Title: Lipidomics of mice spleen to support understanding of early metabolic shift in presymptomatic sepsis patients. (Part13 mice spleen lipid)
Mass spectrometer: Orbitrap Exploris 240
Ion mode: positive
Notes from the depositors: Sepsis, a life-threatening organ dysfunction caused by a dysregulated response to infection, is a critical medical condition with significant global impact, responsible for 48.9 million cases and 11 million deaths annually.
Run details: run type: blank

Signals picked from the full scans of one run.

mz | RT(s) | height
371.101 | 85 | 2.1e6
508.189 | 85 | 1.2e6
528.392 | 85 | 7.2e5
480.157 | 85 | 5.8e5
501.087 | 85 | 4.3e5
298.082 | 85 | 3.2e5
355.070 | 85 | 2.9e5
522.204 | 85 | 2.6e5
297.082 | 86 | 1.5e6
223.064 | 86 | 1.4e6
445.120 | 86 | 1.2e6
299.062 | 86 | 7.0e5
485.113 | 86 | 4.7e5
299.078 | 86 | 2.4e5
636.424 | 87 | 3.1e5
487.353 | 89 | 5.8e5
654.332 | 94 | 1.5e7
710.394 | 94 | 8.7e6
682.363 | 94 | 6.0e6
637.305 | 94 | 4.3e6
696.380 | 94 | 1.5e6
680.348 | 94 | 9.1e5
659.287 | 94 | 5.0e5
738.426 | 94 | 3.2e5
675.262 | 94 | 3.1e5
724.410 | 94 | 2.7e5
668.347 | 94 | 2.4e5
219.174 | 101 | 2.6e5
379.014 | 108 | 2.7e5
430.389 | 120 | 2.9e5
554.176 | 120 | 4.4e6
371.101 | 120 | 4.3e6
537.149 | 120 | 9.9e5
582.207 | 120 | 9.0e5
519.139 | 120 | 3.8e5
355.070 | 120 | 3.8e5
575.105 | 120 | 2.4e5
270.316 | 125 | 7.3e5
628.195 | 176 | 6.6e6
223.064 | 176 | 7.0e5
656.227 | 176 | 5.6e5
611.167 | 176 | 3.0e5
445.120 | 194 | 7.3e5
522.204 | 194 | 5.1e5
521.118 | 203 | 1.1e6
299.062 | 203 | 4.4e5
538.145 | 208 | 1.6e6
538.145 | 215 | 1.3e6
521.118 | 215 | 1.0e6
368.425 | 215 | 3.5e5
702.214 | 225 | 1.0e7
744.262 | 225 | 2.4e5
730.245 | 226 | 7.2e5
338.342 | 237 | 3.5e5
566.176 | 248 | 2.6e5
596.223 | 250 | 8.7e5
595.137 | 262 | 5.7e5
299.062 | 262 | 2.8e5
612.164 | 262 | 3.4e6
614.162 | 263 | 1.4e6
640.195 | 263 | 2.8e5
613.164 | 265 | 1.9e6
566.176 | 267 | 2.7e5
801.552 | 271 | 3.2e5
822.481 | 271 | 3.0e5
804.265 | 286 | 4.1e5
776.232 | 287 | 6.1e6
640.195 | 325 | 8.7e5
670.242 | 326 | 6.9e5
379.014 | 335 | 3.0e5
640.195 | 343 | 2.8e5
686.182 | 347 | 2.3e6
850.251 | 371 | 3.6e6
379.014 | 390 | 2.4e5
759.588 | 396 | 9.5e5
570.547 | 396 | 4.2e5
742.562 | 396 | 2.5e5
738.647 | 422 | 3.5e6
744.261 | 432 | 4.5e5
714.214 | 432 | 6.3e5
536.165 | 435 | 1.6e6
760.200 | 455 | 7.2e5
924.270 | 485 | 2.1e6
775.596 | 492 | 7.2e5
753.613 | 493 | 2.9e7
752.607 | 493 | 1.9e6
711.566 | 531 | 2.5e5
473.399 | 556 | 4.7e5
546.488 | 557 | 8.9e5
490.426 | 557 | 8.4e5
518.457 | 557 | 4.3e5
532.473 | 557 | 2.7e5
818.279 | 573 | 3.1e5
819.280 | 573 | 2.6e5
610.184 | 575 | 1.3e6
834.219 | 606 | 2.5e5
998.289 | 634 | 1.4e6
663.454 | 634 | 1.3e6
681.484 | 635 | 4.7e5
736.543 | 635 | 5.4e6
